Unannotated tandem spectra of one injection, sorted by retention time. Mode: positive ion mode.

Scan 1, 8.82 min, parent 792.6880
792.6811 100
763.6263 81
88.1122 11
184.0722 5
616.1750 4
750.6357 3
310.3098 2
185.0755 2

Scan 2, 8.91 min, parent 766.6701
766.6658 100
737.7525 47
737.6166 45
88.1131 11
632.6370 11
725.5516 11
581.5478 8
737.5432 6
706.5046 6
737.4610 5
184.0745 4
650.6479 4
579.5293 4
737.6622 4

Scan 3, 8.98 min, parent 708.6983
708.6978 100
59.0622 13
632.6335 11
264.2680 4
663.4567 1
614.6249 1
650.6420 1
409.3311 1
575.5025 1
435.3464 1
411.3477 1
282.2783 1
632.5687 1

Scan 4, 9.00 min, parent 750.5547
709.3808 100
750.5561 86
708.6990 45
633.6384 7
88.1123 5
708.6121 3
632.6337 3

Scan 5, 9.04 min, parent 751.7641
710.3847 100
711.3792 26
751.7659 20
529.4605 8
88.1125 5
709.3815 5
102.1272 5
632.6356 2
694.3516 2

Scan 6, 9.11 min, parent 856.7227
856.7163 100
830.7004 41
184.0727 20
830.5659 8
646.6469 2
673.5210 2
797.5125 2
773.5405 2
761.5052 2
791.5527 2
771.4932 1
647.4946 1
821.6070 1
599.4990 1

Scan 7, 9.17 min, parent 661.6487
626.6127 100
661.6498 13
360.3521 8
346.3364 7
293.2094 2

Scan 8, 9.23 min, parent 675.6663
640.6282 100
360.3525 71
675.6661 21
658.6393 3

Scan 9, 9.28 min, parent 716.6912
711.5682 100
716.6928 97
59.0624 44
343.2250 6
703.6998 6

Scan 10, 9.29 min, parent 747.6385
747.6373 100
734.5673 60
734.6432 55
716.6879 31
369.3523 20
88.1127 16
184.0725 16
59.0625 11
681.6080 7
734.6811 7
711.5732 7
641.6393 6
687.6229 5
716.6326 5

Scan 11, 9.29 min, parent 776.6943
640.6290 100
747.6377 73
776.6938 63
675.6664 34
747.7186 31
747.7520 24
184.0732 22
369.3528 20
747.5254 20
747.5897 19
734.5604 19
681.6210 19
734.6412 18
360.3517 18

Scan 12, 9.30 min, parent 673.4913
638.6159 100
367.3363 44
358.3435 19
371.3575 11
370.3576 11
639.6234 7
369.3523 6
640.6351 4
145.0985 4
304.2506 4
638.6707 3
201.1622 3
367.1998 2
147.1147 2

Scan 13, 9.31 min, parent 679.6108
679.6158 100
642.6357 77
644.6400 20
361.3555 10
362.3586 8
360.3521 6
661.6666 2
641.6348 2
643.6384 2

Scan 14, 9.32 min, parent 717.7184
696.5944 100
369.3517 38
59.0621 37
679.6122 18
640.6328 6
60.0821 6
184.0728 5
644.6360 3
311.2222 3
581.5421 3

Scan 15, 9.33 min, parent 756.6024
756.6066 100
696.5845 28
745.7407 11
355.2514 10
373.2618 6
745.6206 3
717.6979 2
337.2403 2
184.0728 2
714.5935 1
415.3029 1
397.2983 1
369.3503 1
635.5239 1

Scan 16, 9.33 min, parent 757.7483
757.7433 100
696.5832 67
697.5891 62
355.2517 44
373.2617 26
100.1124 23
184.0727 21
356.2533 14
374.2634 9
745.7328 7
415.3062 6
714.6003 6
416.3075 5
337.2435 5

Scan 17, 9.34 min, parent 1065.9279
391.2848 100
640.6291 60
675.6650 28
1065.9404 25
757.6095 18
149.0229 11
697.5941 7
279.1587 6
757.7418 5
758.5694 4
360.3526 4
167.0332 4
756.6046 3
658.6389 2

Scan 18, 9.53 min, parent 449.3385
59.0616 100
369.3524 88
449.3362 35
233.2346 11
203.1812 9
273.2591 5
161.1312 4
243.2072 3
287.2781 3
369.2782 3
261.2640 2

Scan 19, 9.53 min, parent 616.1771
616.1747 100
449.3376 11
369.3512 10
557.1613 7
498.1538 3
614.2228 2
102.1258 2
556.1690 1
557.1827 1
543.1436 1
449.2075 1
449.3809 1
350.3414 1
233.2197 1

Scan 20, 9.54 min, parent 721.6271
721.6221 100
369.3507 33
663.5683 13
59.0620 11
616.1767 7
663.4532 7
295.2269 6
580.5341 5
495.2692 4
551.3270 3
277.2162 3
557.1693 2
663.6277 2
451.2173 1

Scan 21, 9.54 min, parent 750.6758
750.6746 100
721.6249 52
88.1122 35
721.4765 31
616.1779 4
580.5335 3
663.5753 3
369.3496 3
451.2217 2
609.5260 2
721.5490 2
663.4546 1
732.6344 1
507.4513 1

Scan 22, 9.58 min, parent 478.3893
88.1130 100
478.3893 27
413.2661 26
301.1411 2

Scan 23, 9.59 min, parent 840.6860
810.6017 100
814.6900 77
814.6276 39
599.5014 36
543.4412 22
184.0729 19
547.4740 10
823.6788 9
601.5163 9
814.5584 8
782.5717 7
545.4636 6
517.4284 6
573.4837 5

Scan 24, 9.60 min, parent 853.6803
840.7056 100
853.6846 64
814.6815 36
599.5033 35
810.6024 28
840.6297 15
543.4415 13
59.0634 10
597.4963 6
782.5710 5
547.4722 5
823.6768 5
806.5615 4
573.4896 4

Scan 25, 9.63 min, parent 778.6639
760.5828 100
743.6199 37
778.6613 33
184.0721 12
491.3392 11
761.6309 10
760.7420 5
271.0473 4
617.1794 4
255.0537 3
731.5875 2
507.3385 2
479.3000 2

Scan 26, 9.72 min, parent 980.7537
963.7303 100
980.7584 32
655.4933 11
790.6927 10
291.2314 8
790.6271 6
493.4255 2

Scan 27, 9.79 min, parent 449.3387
413.2652 100
59.0622 27
449.3389 15
301.1404 6
411.9512 3

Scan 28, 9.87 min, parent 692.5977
658.6483 100
692.5994 83
338.3427 38
640.6289 34
616.1761 33
675.6749 18
675.5718 16
415.3205 6
632.1693 6
321.3129 6
360.3525 6
469.3649 5
455.3509 5
675.5070 5

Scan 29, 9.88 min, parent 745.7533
692.6003 100
745.7561 73
658.6486 43
88.1121 15
640.6277 14
675.5814 13
632.1682 12
616.1781 12
692.4996 11
384.3667 10
415.3219 10
338.3385 10
692.6710 7
692.7516 6

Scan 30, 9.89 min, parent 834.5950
834.6002 100
792.7063 74
521.4567 34
575.5036 27
519.4404 27
547.4727 27
493.4254 21
495.4403 21
184.0729 14
549.4847 10
603.5348 9
59.0622 3
775.6839 3
577.5206 2

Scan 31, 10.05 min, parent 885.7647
885.7592 100
880.7314 27
875.7105 11
59.0625 6
863.6945 4
197.0805 3
605.5106 3
599.5018 2
862.7841 1
845.6714 1
862.8189 1
600.5079 1
784.5851 1
576.5618 1

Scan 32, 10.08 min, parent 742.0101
742.0071 100
577.8503 20
659.9290 11
576.8422 1
523.4672 1

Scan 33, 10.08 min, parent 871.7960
574.4906 100
576.5057 85
854.7316 80
600.5063 70
573.4872 51
575.5020 44
598.4908 42
599.5025 29
572.4743 25
597.4875 18
571.4703 14
602.5211 12
836.7219 10
261.2206 7

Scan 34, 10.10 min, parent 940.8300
940.8201 100
937.7951 80
88.1124 13
924.8002 9
577.5148 8

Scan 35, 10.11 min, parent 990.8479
970.7829 100
990.8412 66
649.5160 34
625.5181 21
623.4991 15
88.1121 9
953.7546 8
673.5173 4
339.2883 4
671.5019 3
337.2704 2
647.4995 2

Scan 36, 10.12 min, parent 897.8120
600.5058 100
880.7466 85
599.5026 71
602.5216 26
598.4925 21
601.5211 14
597.4889 10
862.7383 8
894.8979 5
263.2366 4
337.2740 4
626.5229 3
261.2209 2
574.4916 2

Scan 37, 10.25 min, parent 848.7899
575.4994 100
577.5121 100
576.5085 85
551.4965 49
550.4921 49
574.4931 48
549.4830 46
548.4765 32
603.5274 22
831.7365 20
602.5237 14
573.4888 12
547.4742 10
579.5285 7

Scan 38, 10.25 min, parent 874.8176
576.5070 100
577.5104 97
575.4994 76
857.7535 70
601.5130 68
603.5273 59
600.5089 50
602.5241 49
574.4932 46
573.4888 14
599.5059 13
851.7123 11
839.7419 7
871.9786 6

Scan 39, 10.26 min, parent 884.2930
577.5110 100
576.5073 88
575.5002 66
601.5126 59
603.5255 45
600.5076 41
602.5237 38
574.4927 35
884.2852 33
857.7526 16
599.5029 11
874.7817 11
573.4903 10
580.8297 8

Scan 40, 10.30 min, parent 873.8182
576.5060 100
600.5074 82
575.5036 68
856.7483 62
574.4924 56
602.5231 48
599.5045 42
578.5231 40
573.4890 31
577.5199 22
601.5205 22
838.7378 8
604.5385 7
870.9724 6

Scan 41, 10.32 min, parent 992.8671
992.8658 100
956.8616 22
88.1124 14
956.7706 13
939.7632 2
913.7939 2
956.6856 1

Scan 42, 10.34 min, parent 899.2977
601.5188 100
599.5042 81
602.5229 69
600.5083 59
882.7646 50
603.5365 24
604.5397 21
881.7625 19
575.5045 11
576.5081 9
864.7546 6
626.5242 5
628.5405 5
339.2905 5

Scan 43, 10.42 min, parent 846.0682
549.4881 100
822.7526 74
577.5195 49
523.4722 41
551.5033 30

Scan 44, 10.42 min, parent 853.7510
575.5025 100
549.4869 80
577.5177 70
551.5028 25
603.5342 24
265.2527 3
597.4849 3
239.2377 3
850.9821 2

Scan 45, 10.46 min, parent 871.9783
369.3526 100
688.6030 18
367.3366 15
575.5055 11
161.1316 3
203.1805 3
175.1507 3
688.5208 2
243.2109 2
287.2701 2
215.1796 2
147.1164 2

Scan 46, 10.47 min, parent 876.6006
577.5109 100
576.5075 99
603.5273 79
602.5236 72
578.5229 61
579.5260 56
605.5425 40
575.5049 40
604.5391 35
859.7675 24
601.5199 21
873.9822 5
841.7554 3
265.2511 3

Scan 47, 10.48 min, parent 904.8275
904.8177 100
603.5303 30
601.5175 27
604.5314 20
605.5369 16
606.5452 8
602.5240 5
607.5473 5
887.7877 5
883.7729 2
265.2523 1
339.2888 1
599.5041 1
900.8000 1

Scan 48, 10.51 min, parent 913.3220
913.3217 100
905.7566 41
609.8660 24
608.8600 21
610.8724 20
611.8784 13
612.8845 8
613.8919 3
603.5326 2
623.5017 2
607.8520 2
591.5330 1
895.8651 1
604.5354 1

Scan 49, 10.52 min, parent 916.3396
916.3395 100
611.8798 50
612.8868 45
613.8923 16
610.8729 5
913.3234 3
614.8937 2
609.8670 2
608.8593 1

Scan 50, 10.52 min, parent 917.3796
612.8847 100
613.8919 59
611.8792 12
614.8937 5

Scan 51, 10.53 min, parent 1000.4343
984.8930 100
1000.4295 29
985.4083 8
102.1278 5
984.7451 3
612.8839 3
984.7912 2
613.8929 2
653.5505 2

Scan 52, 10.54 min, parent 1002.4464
1002.4443 100
1000.4302 36
984.8943 29
1000.8277 29
102.1277 21
985.8218 9
653.5485 9
627.5373 8
703.5765 6
679.5574 4
1000.9164 3
339.2911 3
677.5468 2
651.5446 2

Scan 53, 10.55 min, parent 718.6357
369.3517 100
371.3584 37
718.6344 28
370.3568 24
372.3624 21
664.6030 7
373.3645 6
147.1169 4
161.1308 4
243.2097 4
287.2719 3
259.2402 3
175.1479 3
215.1783 3

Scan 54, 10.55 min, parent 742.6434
742.6490 100
371.3586 26
718.6296 25
370.3561 20
372.3619 16
369.3514 10
719.5712 10
373.3661 4
396.3734 3
718.5363 2
718.8091 2
398.3819 1
288.2741 1
397.3836 1

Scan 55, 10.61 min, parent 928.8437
605.5421 100
604.5377 91
603.5344 69
629.5416 67
628.5386 57
911.7980 55
627.5336 48
926.8182 33
579.5247 19
578.5225 19
655.5574 18
577.5181 16
339.2897 15
606.5542 15

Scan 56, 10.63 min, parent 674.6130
369.3527 100
370.3543 46
371.3583 19
385.3133 18
397.3109 10
561.4705 10
386.3134 8
411.3295 8
339.2578 7
305.2520 7
147.1176 7
243.2095 7
257.2276 6
671.4506 5

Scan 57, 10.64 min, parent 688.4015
674.5930 100
673.5920 50
370.3582 22
369.3523 20
549.4740 3
369.3849 3
371.3612 3
674.5020 3
674.5381 3
305.2490 3
398.3142 3
385.3116 3
343.2638 2

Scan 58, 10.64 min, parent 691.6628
370.3556 100
369.3519 95
161.1335 5
147.1174 5
674.5952 4
135.1175 3
243.2115 3
175.1488 3
287.2741 2
259.2431 2
233.2270 2
244.2148 2

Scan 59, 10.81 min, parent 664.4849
370.3550 100
369.3512 15
161.1318 11
147.1153 9
162.1356 7
148.1194 6
647.5424 6
176.1514 5
552.3260 5
133.1010 5
215.1806 5
175.1485 4
216.1829 4
288.2786 4

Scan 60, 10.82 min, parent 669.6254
371.3585 100
370.3550 86
669.6273 60
372.3619 43
369.3518 23
161.1319 3
162.1345 2
147.1159 2

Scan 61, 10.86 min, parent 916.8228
916.8329 100
397.3830 98
617.5497 25
898.8944 12
603.5339 11
612.8866 11
619.5656 7
601.5190 6
718.6456 6
613.8936 5
369.3501 5
161.1319 4
591.5367 3
257.2249 3

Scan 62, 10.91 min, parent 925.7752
925.7628 100
908.8455 53
909.7911 13
607.5565 9
608.5598 8
606.5462 7
609.5676 5
605.5434 4
604.5393 2
580.5274 1
634.5776 1
603.5319 1

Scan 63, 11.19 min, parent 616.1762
616.1771 100
557.1634 12
492.4052 11
498.1461 2
599.4432 1
419.2311 1
363.1732 1
475.2995 1
102.1285 1
307.1100 1
492.3218 1
492.1756 1

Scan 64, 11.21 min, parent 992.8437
992.8516 100
671.5754 51
914.8530 23
617.5869 13
915.3321 9
593.5870 7
897.8282 7
975.8654 4
610.8741 4
641.5873 4
599.4995 4
611.8816 3
914.7651 3
615.5711 2

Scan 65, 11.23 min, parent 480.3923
413.2662 100
88.1128 40
480.3953 25
89.1157 16
301.1425 4
90.1202 2

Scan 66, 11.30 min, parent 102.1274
102.1293 100
60.0471 36
60.0831 23
58.0666 3
74.0982 2
53.0043 1

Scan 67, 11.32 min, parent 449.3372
397.3809 100
59.0620 71
445.3644 27
445.2410 10
397.4102 8
289.2978 7
307.3087 6
337.9689 4
151.0709 4
417.3893 4
397.3507 4
189.1648 3
301.2941 3
102.1296 3

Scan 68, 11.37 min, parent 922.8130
619.6035 100
916.8708 96
617.5861 52
871.7689 51
649.6165 30
921.2947 28
601.5212 24

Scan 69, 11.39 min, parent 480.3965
88.1128 100
480.3935 59
89.1159 45
90.1184 4
463.3693 3
90.0941 3

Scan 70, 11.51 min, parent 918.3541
918.3530 100
613.8917 72
619.6017 69
645.6183 25
901.8616 9
591.5727 7
612.8854 7
614.8962 6
577.5167 6
603.5338 5
617.5853 3
621.6174 3
631.5690 2

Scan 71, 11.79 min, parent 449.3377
429.3733 100
449.3444 62
59.0621 60
165.0914 8
191.1053 3
303.2285 2
205.1207 2
430.3994 2

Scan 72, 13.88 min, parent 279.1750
149.0226 100
195.0171 55
98.9752 53
177.0426 44
219.0559 42
195.0533 39
177.0062 31
88.1123 28
237.0638 23
116.9857 21
158.9955 13
159.0320 13
219.0891 12
134.9956 12

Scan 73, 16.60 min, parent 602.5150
602.5154 100
88.1122 39
212.1177 27
483.3618 9
441.3208 5
427.3122 5
384.3281 4
455.3410 3
417.2618 3
416.2476 3
413.2913 2
133.0820 1

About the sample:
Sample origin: Mus musculus
Study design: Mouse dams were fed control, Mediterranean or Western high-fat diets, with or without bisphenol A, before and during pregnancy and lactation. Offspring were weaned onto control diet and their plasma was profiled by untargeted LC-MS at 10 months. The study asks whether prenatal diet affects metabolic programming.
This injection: time: 10 months; material: plasma; treatment: maternal Mediterranean diet plus BPA
Title: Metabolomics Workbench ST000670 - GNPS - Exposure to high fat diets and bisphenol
